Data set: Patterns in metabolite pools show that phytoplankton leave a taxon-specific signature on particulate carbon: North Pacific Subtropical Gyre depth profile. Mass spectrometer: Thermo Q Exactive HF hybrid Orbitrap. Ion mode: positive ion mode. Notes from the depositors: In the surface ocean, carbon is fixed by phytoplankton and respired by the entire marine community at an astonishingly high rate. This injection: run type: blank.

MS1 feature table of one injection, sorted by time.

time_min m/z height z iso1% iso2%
13.61 432.392 6.1e4 1 34 -
13.61 94.546 5.3e4 - - -
13.64 156.991 6.9e4 - - -
13.65 422.371 1.1e5 1 31 -
13.66 94.546 5.5e4 - - -
13.68 156.991 6.4e4 - - -
13.70 156.991 7.0e4 - - -
13.70 702.214 4.9e4 1 58 39
13.73 642.467 4.8e4 3 107 -
13.74 94.546 5.0e4 - - -
13.77 156.991 6.9e4 - - -
13.81 477.294 4.7e4 1 31 -
13.87 434.371 5.1e4 1 26 -
13.90 531.409 1.2e5 1 34 -
13.90 94.546 5.2e4 - - -
13.91 156.991 6.5e4 - - -
13.92 94.546 5.2e4 - - -
13.98 156.991 6.8e4 - - -
14.08 123.046 6.6e4 - - -
14.11 368.426 1.6e5 1 22 -
14.12 156.991 5.9e4 - - -
14.13 94.546 4.9e4 - - -
14.16 776.233 5.2e4 1 62 45
14.18 171.129 2.6e5 1 9 -
14.18 95.061 8.0e4 - - -
14.19 434.405 2.8e5 - - -
14.19 432.392 1.1e5 1 43 -
14.19 452.416 6.0e4 - - -
14.23 216.096 4.8e4 - - -
14.24 156.991 5.5e4 - - -
14.26 216.096 4.6e4 - - -
14.28 156.991 5.9e4 - - -
14.28 169.141 4.7e4 - - -
14.30 536.166 8.2e4 1 39 29
14.31 100.076 2.2e5 - - -
14.34 92.038 9.2e4 - - -
14.34 123.046 5.0e4 - - -
14.38 216.096 5.1e4 - - -
14.38 156.991 6.2e4 - - -
14.44 559.518 1.8e5 1 36 7
